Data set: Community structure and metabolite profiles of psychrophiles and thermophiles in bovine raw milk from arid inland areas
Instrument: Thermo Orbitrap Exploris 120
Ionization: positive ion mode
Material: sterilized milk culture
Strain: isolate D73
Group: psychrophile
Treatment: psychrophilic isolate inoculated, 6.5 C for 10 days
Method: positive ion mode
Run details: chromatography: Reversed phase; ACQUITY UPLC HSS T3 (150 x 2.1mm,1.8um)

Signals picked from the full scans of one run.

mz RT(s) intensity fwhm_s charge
629.3670 420 2.2e5 2 -
848.5780 420 1.9e5 2 -
905.5724 420 2.5e5 1 -
421.2027 420 1.9e5 2 -
284.2847 420 1.8e5 3 -
110.5186 420 1.7e5 4 -
503.3774 420 4.6e5 3 -
851.0192 420 4.1e5 3 -
901.5471 420 3.7e5 22 -
384.7174 420 2.6e5 7 -
595.1585 420 2.6e5 25 -
359.2413 420 2.0e5 11 -
230.1403 420 1.9e5 5 -
138.9955 420 1.9e5 9 -
372.3268 420 1.7e5 5 -
103.5080 420 1.4e5 12 -
362.9744 421 3.2e5 3 -
430.3803 421 2.6e5 12 -
207.0179 421 2.1e5 7 -
711.5233 421 2.1e5 4 -
181.9885 421 1.6e5 3 -
385.3334 421 2.0e5 3 -
942.7030 421 3.6e5 8 -
249.1011 421 2.7e5 2 -
441.3942 421 2.5e5 5 -
424.2790 421 2.2e5 2 -
398.3270 421 1.8e5 2 -
656.6183 421 2.9e5 3 -
527.3489 421 2.9e5 2 -
600.5076 421 2.3e5 3 -
298.2745 421 2.3e5 3 -
836.0111 421 2.2e5 2 -
683.6395 421 2.2e5 11 -
621.7111 421 2.1e5 3 -
392.3416 421 1.6e5 2 -
388.3581 422 4.2e5 6 -
853.3989 422 4.0e5 5 -
509.5857 422 3.8e5 4 -
453.3342 422 3.7e5 3 -
355.0707 422 3.5e5 9 -
182.1906 422 3.1e5 38 -
683.4914 422 3.0e5 2 -
571.4280 422 2.9e5 5 -
972.9476 422 2.9e5 3 -
452.4836 422 1.7e5 22 -
466.2416 422 4.6e5 2 -
269.1389 422 4.4e5 2 -
848.0094 422 4.2e5 1 -
157.0135 422 4.1e5 3 -
139.0028 422 3.5e5 2 -
850.2205 422 3.3e5 1 -
540.4479 422 2.9e5 5 -
864.2165 422 2.7e5 2 -
654.6042 422 2.6e5 3 -
685.4746 422 2.3e5 4 -
690.1966 422 2.2e5 9 -
424.4519 422 2.1e5 6 -
468.3900 422 1.9e5 5 -
137.9876 422 1.6e5 3 -
741.1962 422 2.6e5 2 -
743.1966 422 2.0e5 2 -
847.4193 423 3.1e5 6 -
383.0713 423 2.9e5 2 -
852.8085 423 2.8e5 4 -
152.9951 423 2.6e5 18 -
110.0227 423 2.2e5 8 -
131.5337 423 2.5e5 4 -
828.5544 423 1.6e5 2 -
104.1072 423 4.1e5 1 -
139.9881 423 3.1e5 7 -
111.5214 423 2.4e5 4 -
347.2523 423 1.4e5 2 -
909.4985 424 3.2e5 3 -
124.0902 424 2.4e5 3 -
619.4044 424 1.8e5 3 -
389.3614 424 1.6e5 1 -
226.1807 424 1.5e5 3 -
337.2015 424 4.3e5 3 -
684.2429 424 2.2e5 5 -
787.6051 424 2.0e5 5 -
537.5357 424 1.9e5 4 -
286.2746 424 1.7e5 2 -
570.4219 424 4.6e5 6 -
394.3169 424 2.9e5 7 -
694.4509 424 2.5e5 15 -
909.6112 424 2.1e5 2 -
817.3838 424 2.1e5 4 -
501.3769 424 1.9e5 1 -
133.1015 424 1.8e5 2 -
399.3085 424 1.7e5 3 -
689.4962 424 1.7e5 2 -
312.3630 424 1.4e5 2 -
688.4485 425 3.4e5 11 -
575.3774 425 3.2e5 5 -
123.0918 425 2.2e5 1 -
647.4603 425 2.0e5 5 -
784.3105 425 1.9e5 2 -
299.3144 425 4.7e5 5 -
972.6968 425 4.3e5 5 -
355.2462 425 3.4e5 8 -
123.9645 425 3.3e5 8 -
859.8184 425 3.2e5 5 -
863.8128 425 2.9e5 2 -
782.9555 425 2.9e5 3 -
614.4484 425 2.7e5 2 -
553.3324 425 2.6e5 2 -
728.5666 425 2.4e5 3 -
440.4467 425 2.3e5 3 -
864.5272 425 2.3e5 2 -
954.5421 425 2.1e5 2 -
391.2851 425 1.9e5 3 -
110.5185 425 1.9e5 3 -
350.3059 425 1.5e5 2 -
369.3926 425 2.2e5 9 -
359.2412 425 1.9e5 3 -
103.5080 425 1.5e5 6 -
741.1961 425 2.4e5 7 -
744.5555 425 2.1e5 7 -
339.2323 426 4.0e5 3 -
971.7102 426 3.0e5 3 -
230.1403 426 1.9e5 6 -
815.7003 426 1.8e5 4 -
540.4475 426 1.8e5 2 -
717.5229 426 1.7e5 3 -
798.3178 426 4.0e5 5 -
849.0001 426 3.4e5 4 -
843.8134 426 3.3e5 3 -
848.8007 426 2.8e5 5 -
757.9217 426 2.2e5 3 -
727.4011 426 2.0e5 7 -
527.3997 426 2.0e5 4 -
541.3715 426 1.8e5 2 -
828.5524 426 1.8e5 2 -
137.9877 426 1.5e5 4 -
863.6186 426 3.9e5 3 1
853.4003 426 3.7e5 3 -
254.2482 426 3.2e5 5 -
368.2656 426 3.2e5 5 -
733.5490 426 2.5e5 6 -
597.3951 426 2.5e5 9 -
364.2043 426 2.3e5 5 -
656.6183 426 2.1e5 2 -
610.1529 426 2.1e5 3 -
714.2332 426 1.8e5 4 -
223.0640 426 1.8e5 4 -
536.4383 427 1.6e5 2 -
113.0169 427 2.2e5 2 -
424.4520 427 2.0e5 4 -
101.0627 427 4.4e5 5 -
693.4773 427 3.9e5 2 -
670.1764 427 3.0e5 30 -
972.1982 427 2.8e5 2 -
846.8162 427 2.6e5 3 -
864.4152 427 2.5e5 3 -
783.8087 427 2.3e5 2 -
385.7253 427 2.2e5 2 -
655.6434 427 2.2e5 1 -
396.3713 427 2.0e5 5 -
700.6467 427 1.8e5 3 -
840.0077 427 3.3e5 2 -
131.5337 427 3.2e5 13 -
575.4132 427 2.6e5 6 -
862.2315 427 2.3e5 5 -
717.4453 427 2.1e5 8 -
226.1806 427 1.7e5 3 -
111.9685 427 1.7e5 6 -
111.5220 428 3.5e5 4 -
430.3802 428 2.9e5 16 -
861.8292 428 2.9e5 2 -
776.5735 428 2.7e5 3 -
158.1542 428 2.5e5 8 -
286.3111 428 2.0e5 2 -
301.0761 428 1.5e5 3 -
864.8078 428 2.7e5 7 -
242.2483 428 2.7e5 6 -
463.3044 428 1.9e5 2 -
759.5736 428 1.8e5 3 -
541.4519 428 2.6e5 3 -
939.7877 428 2.3e5 5 -
606.6552 428 2.0e5 3 -
186.9813 428 1.9e5 3 -
199.1808 428 1.7e5 4 -
147.9839 428 1.2e5 2 -
401.2196 429 3.8e5 11 -
194.1179 429 3.0e5 11 -
789.6191 429 2.7e5 10 -
856.2115 429 2.4e5 2 -
816.9887 429 2.2e5 3 -
890.6372 429 2.1e5 3 -
654.6051 429 1.9e5 6 -
544.5458 429 1.9e5 4 -
800.6180 429 1.8e5 4 -
452.4836 429 1.8e5 9 -
844.2074 429 1.7e5 3 -
116.0708 429 1.5e5 2 -
781.9655 429 4.5e5 2 -
215.1258 429 1.7e5 3 -
131.9744 429 1.7e5 2 -
312.3630 429 1.6e5 3 -
723.3887 429 2.8e5 4 -
